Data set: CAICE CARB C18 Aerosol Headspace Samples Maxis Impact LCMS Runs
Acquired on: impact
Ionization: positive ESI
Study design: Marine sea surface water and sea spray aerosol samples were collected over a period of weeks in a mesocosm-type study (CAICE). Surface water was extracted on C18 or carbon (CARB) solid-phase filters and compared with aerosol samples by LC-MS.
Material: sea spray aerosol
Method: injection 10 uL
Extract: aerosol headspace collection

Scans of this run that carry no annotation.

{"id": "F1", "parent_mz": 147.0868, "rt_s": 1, "peaks": [[104.0486, 38], [119.0604, 110], [131.0602, 409], [132.0683, 1000], [133.0717, 74]]}

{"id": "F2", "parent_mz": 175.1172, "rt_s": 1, "peaks": [[98.9767, 36], [119.0609, 63], [131.0615, 238], [132.0681, 1000], [133.0735, 97], [134.0745, 34], [145.0761, 179]]}

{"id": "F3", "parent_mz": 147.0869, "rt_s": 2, "peaks": [[119.0603, 84], [131.0609, 490], [132.0686, 1000], [133.0708, 69]]}

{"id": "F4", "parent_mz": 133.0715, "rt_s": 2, "peaks": [[46.9361, 89], [51.9280, 176], [70.8978, 120], [85.1213, 80], [91.0446, 108], [92.0185, 96], [92.0478, 1000], [92.1027, 72], [93.0479, 137], [112.9744, 120], [113.1224, 125], [117.1510, 94], [118.0522, 113], [123.9607, 94], [130.9104, 111], [130.9848, 63], [131.0594, 229]]}

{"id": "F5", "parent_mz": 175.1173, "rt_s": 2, "peaks": [[119.0578, 71], [131.0599, 314], [132.0680, 1000], [132.9567, 31], [133.0721, 84], [140.9550, 32], [145.0783, 128], [146.0819, 66]]}

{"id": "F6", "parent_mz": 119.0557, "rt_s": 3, "peaks": [[48.7173, 92], [69.7520, 80], [92.0436, 97], [93.0613, 85], [119.0595, 1000]]}

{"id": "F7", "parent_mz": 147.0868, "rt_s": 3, "peaks": [[104.0486, 56], [119.0606, 125], [131.0603, 560], [132.0685, 1000], [133.0706, 104]]}

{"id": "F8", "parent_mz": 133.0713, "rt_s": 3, "peaks": [[64.9462, 29], [71.0571, 43], [84.8811, 23], [88.0841, 32], [91.9596, 40], [92.0484, 96], [93.0533, 29], [103.8815, 30], [103.8998, 23], [104.0519, 23], [106.0658, 26], [113.9658, 25], [118.0512, 28], [118.0563, 30], [123.8655, 34], [128.1312, 28], [130.9741, 29], [131.0616, 53], [133.0751, 1000]]}

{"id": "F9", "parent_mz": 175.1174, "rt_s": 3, "peaks": [[98.9748, 41], [119.0598, 47], [131.0600, 252], [132.0682, 1000], [132.9623, 32], [133.0693, 49], [145.0755, 162], [146.0840, 35]]}

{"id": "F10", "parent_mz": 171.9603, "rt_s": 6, "peaks": [[60.9887, 84], [77.9806, 46], [88.9639, 71], [90.0210, 45], [104.0659, 55], [110.0618, 70], [113.9617, 66], [115.9596, 71], [119.0614, 83], [122.8827, 51], [123.0172, 83], [129.1666, 71], [131.0611, 111], [131.1291, 33], [132.0687, 1000], [132.9635, 101], [133.0764, 94], [133.9795, 68], [145.0779, 171], [146.0808, 78], [150.9651, 58], [153.0221, 76], [157.0787, 71], [158.0878, 93], [161.8695, 81], [162.0112, 61], [168.8580, 53]]}

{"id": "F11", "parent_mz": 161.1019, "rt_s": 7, "peaks": [[56.0022, 58], [70.9531, 77], [74.9754, 87], [92.0493, 77], [95.9984, 62], [100.9754, 76], [103.0119, 79], [104.0499, 96], [105.0259, 69], [105.1197, 89], [107.8820, 50], [115.0533, 60], [117.0586, 69], [118.0569, 58], [119.0599, 91], [120.0640, 76], [130.0654, 65], [131.0598, 352], [131.8975, 70], [132.0674, 1000], [133.0648, 82], [138.9390, 63], [144.0793, 81], [145.0781, 242], [146.0813, 444], [147.0894, 74], [154.9072, 98], [159.0907, 74]]}

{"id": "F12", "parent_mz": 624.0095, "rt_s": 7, "peaks": [[393.9741, 41], [475.9987, 31], [477.9893, 57], [540.0045, 125], [622.0285, 1000]]}

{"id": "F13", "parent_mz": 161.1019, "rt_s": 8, "peaks": [[71.0636, 65], [98.9755, 91], [98.9927, 88], [99.0719, 108], [104.0032, 72], [110.9795, 84], [118.0460, 56], [119.0620, 138], [120.0671, 79], [130.0417, 102], [131.0595, 317], [132.0677, 1000], [132.1139, 48], [133.0753, 237], [134.0922, 48], [134.9386, 73], [139.0514, 84], [144.9996, 86], [145.0782, 489], [145.1194, 38], [146.0240, 45], [146.0805, 306], [146.9627, 36]]}

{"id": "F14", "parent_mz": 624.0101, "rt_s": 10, "peaks": [[415.9701, 32], [477.9875, 60], [540.0053, 118], [558.0176, 66], [622.0292, 1000]]}

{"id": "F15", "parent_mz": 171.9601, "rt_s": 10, "peaks": [[51.9911, 65], [71.1005, 59], [78.0139, 79], [87.9144, 47], [90.9063, 52], [91.0464, 62], [119.0576, 116], [131.0605, 171], [132.0683, 1000], [132.9533, 99], [133.0786, 115], [134.1521, 36], [143.0688, 62], [145.0781, 223], [146.0648, 75], [150.9649, 32], [157.0753, 43], [158.0792, 58], [159.0806, 38], [164.9885, 59]]}

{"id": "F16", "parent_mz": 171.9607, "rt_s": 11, "peaks": [[104.0519, 50], [112.8983, 68], [116.9165, 62], [119.0625, 41], [129.9996, 50], [131.0628, 198], [131.0879, 56], [132.0680, 1000], [132.9564, 52], [133.0797, 47], [145.0756, 91], [150.9698, 39], [152.0567, 73], [156.0701, 46], [157.0799, 49], [158.0827, 102], [159.0839, 53]]}

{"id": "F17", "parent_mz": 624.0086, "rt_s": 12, "peaks": [[455.9877, 31], [475.9919, 30], [477.9843, 58], [540.0045, 118], [558.0137, 35], [622.0286, 1000]]}

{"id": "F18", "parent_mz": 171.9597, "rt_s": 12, "peaks": [[51.0091, 86], [92.0473, 100], [110.9522, 88], [112.9849, 51], [119.0593, 86], [125.0590, 94], [131.0594, 151], [131.9842, 53], [132.0684, 1000], [132.9661, 92], [133.0739, 96], [133.9632, 65], [135.0726, 65], [138.9693, 79], [145.0760, 196], [146.0864, 51], [146.1104, 106], [150.9746, 86], [153.0390, 83], [156.0675, 134], [157.0747, 106], [157.1102, 112], [158.0892, 90], [161.0707, 88]]}

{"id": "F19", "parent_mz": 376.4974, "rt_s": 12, "peaks": [[98.9748, 225], [100.9772, 104], [124.9501, 107], [125.9881, 128], [131.0059, 102], [172.9400, 171], [173.9396, 118], [178.9209, 109], [209.0868, 121], [214.9507, 102], [216.9374, 145], [218.9778, 109], [229.9258, 107], [229.9680, 102], [234.9599, 223], [249.0042, 104], [250.8843, 109], [256.9661, 1000], [257.9761, 185], [272.9374, 163], [274.9783, 832], [280.2163, 118], [280.8691, 116], [289.0564, 107], [292.9864, 708], [293.1312, 118], [293.9829, 128], [294.9418, 123], [295.9536, 130], [298.8893, 116], [300.9073, 121], [324.9503, 137], [329.9233, 123], [331.9274, 126], [340.9071, 109], [340.9401, 123]]}

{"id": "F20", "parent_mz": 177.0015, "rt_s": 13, "peaks": [[98.9742, 1000], [101.0066, 48], [116.9845, 105], [117.9891, 31], [119.0589, 33], [131.0595, 177], [132.0686, 670], [133.0697, 119], [145.0766, 107], [159.1042, 30], [175.1226, 449]]}

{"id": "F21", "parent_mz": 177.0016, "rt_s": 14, "peaks": [[53.9014, 73], [54.9726, 77], [59.8866, 49], [63.0641, 45], [63.9596, 82], [96.9493, 71], [98.9747, 669], [99.9832, 58], [101.0115, 53], [104.0500, 58], [105.9492, 69], [114.8424, 51], [114.9447, 78], [116.9844, 71], [117.0501, 41], [118.0747, 74], [119.0598, 81], [119.9030, 53], [123.9698, 85], [131.0618, 243], [132.0695, 1000], [133.0797, 243], [145.0758, 214], [146.0814, 182], [147.0818, 53], [161.0963, 71], [175.1241, 800]]}

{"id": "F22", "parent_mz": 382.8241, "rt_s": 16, "peaks": [[82.0128, 54], [140.9766, 59], [144.9713, 51], [164.8102, 57], [164.9212, 1000], [180.8950, 282], [181.8999, 60], [182.8924, 98], [183.0009, 54], [204.9530, 67], [216.9526, 50], [216.9936, 57], [219.0103, 55], [224.9184, 61], [238.8986, 49], [240.9096, 87], [241.9017, 62], [242.9048, 50], [253.0156, 65], [258.9215, 108], [262.9758, 55], [273.9444, 60], [276.9279, 50], [280.8499, 55], [280.9132, 49], [289.0640, 51], [300.8341, 558], [306.8521, 114], [308.8478, 50], [316.8967, 63], [318.8456, 295], [319.8484, 59], [322.8155, 75], [322.8465, 119], [322.9097, 74], [324.9261, 50]]}

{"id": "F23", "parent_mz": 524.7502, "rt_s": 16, "peaks": [[66.0666, 92], [104.9944, 113], [162.9366, 83], [164.9211, 1000], [179.9980, 86], [182.8963, 123], [198.8663, 75], [230.1586, 78], [246.9280, 146], [280.8366, 120], [294.0213, 95], [300.8341, 302], [301.0461, 76], [304.8812, 95], [306.8526, 833], [318.8507, 225], [320.8475, 75], [322.8264, 116], [322.9133, 117], [324.8329, 97], [331.7001, 75], [336.8520, 154], [338.8620, 117], [358.8080, 124], [358.8841, 83], [380.8484, 107], [382.8397, 767], [383.8478, 126], [384.8301, 148], [386.8238, 78], [400.8618, 102], [442.7657, 824], [444.7584, 154], [444.7723, 139], [448.7910, 160], [449.7905, 135]]}

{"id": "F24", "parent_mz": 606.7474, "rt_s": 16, "peaks": [[104.9905, 82], [133.9751, 75], [164.9225, 346], [182.1655, 82], [182.8886, 73], [196.8713, 78], [246.9185, 236], [278.9469, 75], [300.8385, 82], [306.8545, 363], [322.8287, 128], [358.8108, 82], [364.8210, 75], [364.8492, 82], [364.8952, 85], [380.8525, 94], [380.8659, 128], [382.8381, 621], [384.8430, 122], [388.8558, 87], [400.8570, 113], [440.7906, 265], [442.7654, 1000], [444.7722, 271], [444.8309, 76], [446.8072, 241], [448.7861, 226], [462.7829, 111], [464.7582, 81], [464.8416, 163], [466.7837, 125], [524.7682, 454], [524.8282, 104], [526.7457, 85], [526.7720, 145], [586.7851, 87]]}

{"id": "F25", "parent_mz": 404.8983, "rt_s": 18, "peaks": [[50.9425, 38], [86.0819, 45], [93.0480, 44], [104.9909, 70], [133.0375, 38], [164.9214, 1000], [165.9122, 40], [166.9137, 117], [180.9018, 56], [182.9280, 42], [209.0039, 40], [220.9927, 51], [222.9659, 41], [232.9655, 42], [240.9103, 327], [241.9201, 38], [254.8914, 42], [258.9138, 118], [258.9586, 39], [262.0044, 40], [262.9846, 79], [274.9800, 44], [300.9389, 41], [305.9896, 40], [306.8609, 63], [306.9435, 39], [322.9168, 144], [322.9830, 45], [323.9249, 63], [334.9019, 62], [354.9354, 42], [360.9286, 44], [370.8005, 44], [380.8660, 40], [382.9475, 47], [398.8979, 54]]}

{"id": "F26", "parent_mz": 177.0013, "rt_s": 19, "peaks": [[64.0248, 37], [88.9563, 57], [92.0533, 37], [98.9751, 738], [99.9743, 42], [100.9556, 40], [104.0481, 40], [116.9825, 112], [119.0162, 49], [119.0686, 49], [127.9830, 42], [131.0616, 234], [132.0686, 1000], [133.0445, 39], [133.0714, 218], [139.9796, 56], [143.0074, 41], [145.0754, 114], [146.0860, 197], [159.0941, 50], [175.1237, 672]]}

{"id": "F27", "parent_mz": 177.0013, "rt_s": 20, "peaks": [[51.9554, 35], [87.9369, 84], [89.9303, 32], [98.9745, 375], [105.9451, 42], [116.9858, 78], [119.0595, 91], [131.0598, 476], [132.0681, 1000], [133.0718, 250], [134.0671, 41], [134.9458, 32], [135.9665, 44], [141.9739, 42], [145.0768, 312], [146.0789, 105], [146.9677, 32], [154.9852, 34], [159.0940, 34], [175.1239, 667], [175.1955, 39]]}

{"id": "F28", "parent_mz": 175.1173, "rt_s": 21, "peaks": [[98.9735, 55], [104.0513, 36], [119.0623, 55], [131.0603, 366], [132.0684, 1000], [133.0717, 105], [145.0738, 179]]}

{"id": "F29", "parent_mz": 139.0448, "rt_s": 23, "peaks": [[49.0107, 32], [60.0358, 37], [71.9737, 32], [85.9804, 44], [92.0780, 36], [93.0440, 618], [94.0485, 53], [94.0647, 33], [103.0544, 32], [106.0648, 94], [107.0762, 85], [108.0821, 63], [109.0888, 68], [112.0865, 40], [115.8483, 36], [118.0656, 33], [119.0374, 38], [120.0834, 65], [121.0400, 1000], [121.0890, 79], [122.0352, 127], [122.0918, 34], [123.0935, 37], [136.0803, 39], [137.0399, 32], [137.0829, 43]]}

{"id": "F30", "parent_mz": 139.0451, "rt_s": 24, "peaks": [[49.0441, 108], [65.9648, 33], [73.0541, 55], [78.8824, 61], [81.9371, 65], [91.0523, 71], [92.0532, 56], [92.9828, 93], [93.0433, 628], [94.0482, 73], [95.0713, 55], [98.9777, 93], [100.9635, 65], [102.9171, 50], [104.0480, 60], [104.0662, 58], [105.0565, 80], [108.0830, 96], [110.1015, 90], [118.0656, 75], [120.0368, 91], [120.0861, 199], [121.0398, 1000], [121.0820, 65], [122.0520, 63], [123.0437, 85], [137.0504, 73]]}

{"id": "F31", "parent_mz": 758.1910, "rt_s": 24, "peaks": [[112.0859, 87], [127.1720, 63], [137.0795, 61], [141.1143, 1000], [142.1168, 85], [163.0581, 48], [240.0678, 58], [268.2244, 55], [344.0802, 61], [344.1236, 56], [344.8884, 64], [345.0546, 56], [348.8476, 50], [379.0117, 59], [381.0703, 51], [409.8667, 49], [426.1163, 59], [451.9555, 63], [466.9807, 54], [485.8960, 69], [496.7613, 55], [515.1349, 49], [516.1335, 54], [550.7038, 63], [587.6492, 54], [588.1632, 50], [596.1716, 54], [597.1094, 90], [612.1108, 51], [657.6246, 50], [668.1867, 61], [676.8251, 49], [677.2131, 52], [677.7266, 96], [749.2747, 53], [749.7320, 49]]}

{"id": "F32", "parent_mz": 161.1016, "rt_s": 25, "peaks": [[74.0194, 99], [83.8838, 56], [98.9813, 77], [99.9788, 76], [103.0322, 65], [104.0480, 77], [104.8712, 112], [114.0659, 79], [119.0601, 99], [120.0901, 85], [124.0075, 115], [124.9824, 79], [125.9617, 74], [129.0674, 99], [131.0625, 234], [132.0677, 1000], [133.0666, 90], [136.0106, 77], [138.9579, 85], [141.0285, 70], [143.0549, 63], [144.9114, 59], [145.0215, 67], [145.0750, 476], [146.0147, 83], [146.0834, 191], [154.9025, 61], [158.0867, 112]]}

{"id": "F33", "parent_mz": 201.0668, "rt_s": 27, "peaks": [[72.9657, 168], [98.1321, 139], [98.9019, 110], [98.9744, 1000], [99.9754, 223], [100.1140, 121], [101.0116, 129], [105.9492, 139], [111.9117, 110], [116.9727, 118], [116.9890, 375], [118.9792, 115], [119.0183, 139], [125.0926, 150], [126.0174, 168], [128.9520, 118], [130.0814, 129], [130.9310, 115], [131.1108, 134], [132.0690, 118], [133.0833, 134], [134.9966, 115], [135.9966, 129], [138.9531, 121], [142.0362, 113], [142.9359, 134], [145.0693, 147], [146.9628, 136], [154.0225, 144], [161.9732, 139], [173.0258, 113], [176.0813, 126], [185.1189, 118], [192.0385, 155], [199.0347, 181], [201.0654, 121]]}

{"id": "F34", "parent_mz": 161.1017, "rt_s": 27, "peaks": [[76.9531, 151], [92.0206, 173], [93.0326, 107], [98.9719, 132], [98.9868, 104], [100.9773, 120], [101.9509, 176], [102.9672, 179], [104.0438, 151], [106.0187, 123], [111.0088, 167], [116.9832, 123], [117.0671, 138], [119.0592, 365], [120.0596, 182], [120.0793, 151], [121.0553, 97], [122.0266, 110], [131.0265, 173], [131.0582, 837], [131.1176, 82], [132.0684, 1000], [132.1031, 116], [133.0699, 384], [133.9656, 135], [143.0594, 170], [145.0762, 730], [146.0836, 362], [147.1581, 82], [150.9845, 192]]}

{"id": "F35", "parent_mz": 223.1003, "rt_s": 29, "peaks": [[56.0156, 112], [57.9643, 108], [92.0436, 112], [95.0848, 131], [101.0056, 118], [112.9957, 108], [119.0586, 170], [130.9833, 200], [131.0606, 540], [132.0686, 507], [132.9686, 135], [133.0763, 254], [134.0762, 125], [145.0726, 454], [148.9876, 116], [149.0781, 198], [150.0234, 108], [150.9700, 161], [151.0946, 110], [157.0757, 202], [158.0867, 273], [158.9152, 120], [159.0926, 1000], [161.0705, 325], [163.0767, 138], [163.9813, 140], [174.9931, 155], [175.0856, 381], [176.9109, 127], [176.9532, 125], [187.0899, 628], [188.0852, 114], [198.9673, 120], [205.0970, 462], [207.0935, 196], [208.9746, 133]]}

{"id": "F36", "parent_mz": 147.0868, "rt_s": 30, "peaks": [[104.0481, 129], [119.0609, 115], [131.0608, 748], [132.0686, 1000], [133.0706, 106]]}

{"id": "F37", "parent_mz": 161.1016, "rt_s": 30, "peaks": [[45.9859, 72], [72.8825, 74], [92.0551, 107], [95.9751, 78], [98.9719, 82], [102.9958, 71], [110.9741, 65], [114.9553, 71], [117.0393, 71], [119.0594, 161], [120.0227, 89], [121.1167, 100], [124.9904, 89], [129.9929, 56], [130.9993, 80], [131.0633, 163], [132.0683, 1000], [133.0732, 168], [134.0993, 76], [134.9573, 83], [145.0262, 76], [145.0430, 47], [145.0756, 609], [146.0842, 188], [147.0834, 54], [150.9994, 91], [156.9759, 78], [157.8067, 60]]}

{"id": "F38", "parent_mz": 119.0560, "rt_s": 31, "peaks": [[58.0370, 35], [77.9051, 22], [92.0494, 169], [93.0499, 53], [98.9810, 25], [102.0420, 31], [105.9184, 28], [106.0638, 33], [112.1011, 26], [113.0485, 32], [119.0597, 1000]]}

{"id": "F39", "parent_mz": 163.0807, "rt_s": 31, "peaks": [[92.0504, 78], [104.0488, 48], [119.0646, 91], [120.0629, 38], [131.0608, 272], [132.0675, 753], [133.0725, 78], [145.0764, 1000], [146.0795, 223], [161.1068, 60]]}

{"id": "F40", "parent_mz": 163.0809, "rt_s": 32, "peaks": [[92.0485, 49], [104.0488, 35], [119.0599, 54], [131.0595, 370], [132.0683, 545], [133.0726, 124], [145.0764, 1000], [146.0808, 145], [161.1098, 76]]}
